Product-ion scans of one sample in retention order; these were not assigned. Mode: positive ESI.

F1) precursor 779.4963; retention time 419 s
779.498(1000)
777.482(424)
724.431(13)
723.431(38)
722.427(5)
721.420(25)
649.362(5)
279.139(6)
184.859(6)

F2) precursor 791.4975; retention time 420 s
791.497(1000)
736.438(15)
735.433(37)

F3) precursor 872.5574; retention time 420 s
872.557(1000)
818.503(8)
817.508(11)
816.496(25)
794.509(12)
793.504(73)
792.502(285)
791.498(648)
760.492(13)
735.432(7)
102.083(9)

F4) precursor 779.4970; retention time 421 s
779.497(1000)
777.482(418)
776.552(13)
776.503(6)
724.438(16)
723.432(43)
722.416(16)
721.413(18)
704.404(6)
665.352(7)
649.364(10)
635.920(7)
446.707(7)
445.215(7)
279.138(7)
185.860(9)
184.860(12)
104.950(12)

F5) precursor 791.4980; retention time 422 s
791.498(1000)
736.436(15)
735.433(40)

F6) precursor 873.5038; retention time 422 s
816.494(13)
794.504(29)
793.504(150)
792.502(487)
791.498(1000)
760.496(15)
735.437(11)
102.085(10)

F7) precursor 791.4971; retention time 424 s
791.498(1000)
736.437(18)
735.432(45)
661.358(5)

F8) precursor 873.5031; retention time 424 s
817.495(11)
816.500(12)
794.508(21)
793.506(147)
792.500(450)
791.499(1000)
760.497(22)
735.437(15)
102.083(11)

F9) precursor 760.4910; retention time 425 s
760.492(1000)
758.516(12)
758.488(10)
758.194(8)
757.596(11)
757.545(8)
757.489(8)
756.484(7)
718.454(9)
717.446(31)
665.388(8)
617.499(8)
575.509(7)
519.255(15)
506.266(18)
484.274(10)
480.231(9)
479.229(16)
478.227(64)
457.242(7)
456.238(14)
442.228(9)
441.231(59)
436.183(8)
435.178(27)
414.201(16)
413.197(78)
327.211(30)
299.175(11)
295.140(7)
242.821(9)
225.989(10)
207.071(7)
185.960(57)
184.860(19)
167.948(55)

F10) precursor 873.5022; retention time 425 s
794.512(20)
793.501(133)
792.501(460)
791.497(1000)
760.493(17)
735.430(21)

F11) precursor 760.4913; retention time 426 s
760.491(1000)
758.516(9)
757.569(6)
718.453(14)
717.442(20)
619.418(7)
519.257(14)
506.258(19)
484.276(6)
479.221(13)
478.224(45)
463.214(9)
456.245(18)
442.228(8)
441.232(25)
435.183(17)
414.204(14)
413.197(45)
328.216(9)
327.213(47)
299.176(22)
244.927(7)
185.961(40)
184.858(8)
179.038(7)
176.961(11)
167.947(56)
124.900(14)
102.082(16)
100.068(12)

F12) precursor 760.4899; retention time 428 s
760.491(1000)
718.433(14)
717.426(12)
699.585(7)
572.506(9)
519.258(13)
507.258(10)
506.259(31)
484.266(10)
479.232(25)
478.226(70)
456.246(15)
441.238(48)
436.203(9)
435.172(10)
415.209(10)
414.199(12)
413.195(55)
395.163(11)
328.213(9)
327.210(38)
299.179(19)
266.873(8)
237.202(7)
203.002(7)
185.959(44)
167.948(68)
124.897(12)

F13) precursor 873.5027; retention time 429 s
871.674(12)
871.386(13)
870.379(16)
845.094(12)
794.503(20)
793.501(136)
792.500(392)
791.496(1000)
762.493(13)
761.500(19)
760.499(81)
734.472(13)
634.225(10)
633.207(11)
399.173(13)
366.800(11)
346.772(10)
184.858(15)
119.045(25)
102.082(10)

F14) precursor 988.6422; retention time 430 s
988.643(1000)
986.626(254)
934.575(5)
933.593(10)
932.577(11)
791.491(7)
761.498(10)
760.480(16)
266.875(5)
217.079(7)

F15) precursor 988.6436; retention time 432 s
988.644(1000)
986.628(379)
932.574(14)
930.555(7)
907.581(8)
905.576(6)
761.496(12)
760.496(14)
329.141(12)
181.054(6)

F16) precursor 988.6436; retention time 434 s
988.643(1000)
986.631(446)
933.571(9)
932.562(10)
908.588(14)
907.586(41)
906.581(12)
905.565(9)
761.501(14)
760.495(28)
329.146(15)

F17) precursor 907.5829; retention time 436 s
907.581(1000)
905.570(276)
852.525(11)
851.523(25)
850.505(5)
775.425(6)
761.496(11)
760.491(45)
738.526(7)
685.448(12)
588.549(7)
587.542(11)
298.122(5)
247.143(13)
242.825(6)
184.857(7)
124.047(29)

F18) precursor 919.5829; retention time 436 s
919.584(1000)
864.518(7)
863.526(13)
761.501(7)
760.484(10)
739.511(16)
738.508(17)
695.469(8)
163.975(6)

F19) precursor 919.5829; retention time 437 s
919.584(1000)
864.517(9)
863.518(14)
760.490(7)
738.514(10)
163.975(6)

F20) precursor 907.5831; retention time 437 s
907.581(1000)
905.568(199)
852.515(9)
851.511(21)
849.496(7)
761.493(10)
760.486(23)
685.443(7)
587.556(8)
446.712(5)
279.143(6)
247.145(14)
244.927(7)
184.858(9)
124.047(15)

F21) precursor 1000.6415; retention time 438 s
1000.642(1000)
921.580(29)
920.580(62)
919.586(127)
761.496(15)
760.497(38)
685.441(22)
410.191(9)
338.096(11)
337.092(102)
252.135(9)
186.966(11)
184.862(14)

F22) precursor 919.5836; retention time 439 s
919.584(1000)
864.527(6)
863.523(22)
738.514(8)

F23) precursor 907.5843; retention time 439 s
907.583(1000)
905.570(121)
852.565(6)
851.597(6)
851.522(18)
761.487(11)
760.493(31)
738.509(6)
696.482(6)
686.442(6)
685.440(10)
627.373(6)
587.551(11)
519.259(11)
448.039(6)
346.775(7)
327.161(6)
292.103(6)
266.871(6)
248.148(10)
247.143(19)
247.039(6)
245.053(5)
244.932(8)
184.861(10)
124.047(12)

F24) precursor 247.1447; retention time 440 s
185.859(53)
184.857(224)
166.979(81)
165.080(171)
149.058(62)
148.052(190)
124.048(1000)
107.018(188)
104.949(116)
82.896(81)

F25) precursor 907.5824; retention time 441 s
907.583(1000)
905.561(156)
761.483(18)
760.492(65)
738.511(13)
685.441(16)
587.551(27)
561.439(14)
247.143(34)
244.927(22)
184.860(23)
132.947(15)
124.046(28)

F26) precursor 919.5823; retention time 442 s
919.582(1000)
864.523(7)
863.518(19)

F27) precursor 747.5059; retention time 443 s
747.505(1000)
745.601(12)
745.490(211)
694.458(6)
693.449(6)
692.453(7)
691.451(12)
689.459(5)
689.399(6)
686.439(11)
685.433(9)
617.363(11)
588.542(10)
587.543(12)
575.516(6)
574.511(6)
574.447(6)
519.246(9)
403.246(6)
184.858(11)
102.967(9)
84.032(6)

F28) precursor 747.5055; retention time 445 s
747.506(1000)
745.596(8)
745.490(200)
744.580(5)
744.453(10)
693.448(16)
692.438(18)
691.439(38)
690.437(12)
689.419(9)
686.439(9)
685.435(18)
617.366(9)
587.547(10)
574.515(9)
519.254(8)
403.233(6)
337.099(5)
284.797(5)
268.977(11)
184.860(8)
88.065(14)

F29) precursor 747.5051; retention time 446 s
747.507(1000)
745.603(8)
745.490(193)
694.447(8)
693.455(23)
692.450(18)
691.437(29)
689.415(8)
686.454(14)
685.443(9)
671.399(8)
574.526(7)
519.264(6)
463.263(6)
379.195(6)
289.119(5)
279.136(16)
184.857(7)
132.947(5)
88.066(10)
84.034(6)

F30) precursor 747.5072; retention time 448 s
747.507(1000)
745.609(10)
745.496(183)
745.416(7)
704.992(7)
694.467(15)
693.445(18)
692.451(16)
691.450(22)
686.425(12)
685.439(22)
671.398(7)
619.383(8)
617.376(8)
587.531(12)
519.259(17)
417.201(10)
393.184(13)
359.868(7)
349.185(9)
349.105(7)
319.141(7)
313.151(9)
279.137(10)
231.037(7)
193.057(7)
184.858(16)
104.947(10)

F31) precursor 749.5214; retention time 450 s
749.522(1000)
747.776(6)
747.507(538)
747.254(6)
746.597(7)
746.493(24)
694.463(11)
693.453(25)
692.438(9)
691.442(23)
686.443(7)
685.434(24)
619.373(7)
588.558(7)
519.254(12)
284.791(8)
268.977(7)
184.861(8)
162.019(6)
104.949(7)
84.033(9)

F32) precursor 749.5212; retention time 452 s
749.520(1000)
747.506(400)
746.498(23)
695.466(7)
694.455(14)
693.467(19)
692.449(10)
691.449(12)
686.425(9)
685.455(16)
669.593(5)
617.382(5)
587.549(13)
437.185(8)
323.137(8)
269.976(9)
244.929(9)
211.067(8)
196.971(5)
184.861(11)
88.065(21)
86.046(8)

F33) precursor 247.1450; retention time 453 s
184.859(82)
165.080(114)
162.999(48)
148.051(347)
124.047(1000)
107.016(63)
104.948(85)
82.896(75)
80.899(91)
65.982(43)

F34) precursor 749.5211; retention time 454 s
749.521(1000)
747.507(333)
747.382(12)
746.479(15)
695.464(11)
694.467(13)
693.450(36)
692.440(9)
691.448(9)
686.443(19)
685.435(44)
665.385(10)
654.427(10)
631.458(11)
597.490(11)
588.555(12)
587.548(22)
519.258(21)
477.314(8)
413.248(10)
337.088(18)
266.870(10)
251.103(9)
221.090(10)
209.915(9)
189.012(9)
186.968(11)
184.861(16)
181.052(9)
175.004(15)
172.949(10)
88.064(21)

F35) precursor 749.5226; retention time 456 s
749.522(1000)
747.505(170)
695.468(36)
694.465(15)
693.453(21)
686.448(16)
685.439(83)
665.372(15)
607.405(17)
597.481(16)
590.513(22)
587.548(21)
520.262(16)
519.263(44)
392.249(14)
346.777(21)
309.118(15)
284.798(14)
279.109(15)
268.980(27)
237.087(15)
223.068(14)
184.857(17)
104.949(32)
88.065(31)
85.028(15)

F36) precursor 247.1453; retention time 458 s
184.861(95)
166.976(107)
165.081(124)
149.055(50)
148.054(261)
125.048(81)
124.048(1000)
107.020(80)
104.950(196)
83.011(85)

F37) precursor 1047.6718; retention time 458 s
1047.671(1000)
991.605(18)
760.483(10)

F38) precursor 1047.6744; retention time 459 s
1047.671(1000)
993.605(6)
992.598(9)
991.603(11)
855.206(7)
107.931(6)
104.946(9)

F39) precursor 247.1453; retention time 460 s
184.861(142)
166.974(57)
165.083(60)
148.053(281)
125.048(72)
124.047(1000)
107.016(79)
104.948(71)
83.012(59)
82.896(47)
80.900(90)

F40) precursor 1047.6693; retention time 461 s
1047.669(1000)
991.596(10)

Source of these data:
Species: Photobacterium galatheae
MS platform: impact HD
Extract: methanol
Strain: DSM 100496
Setting: growth temperature 30 C
Medium: DSMZ medium 535
Dataset: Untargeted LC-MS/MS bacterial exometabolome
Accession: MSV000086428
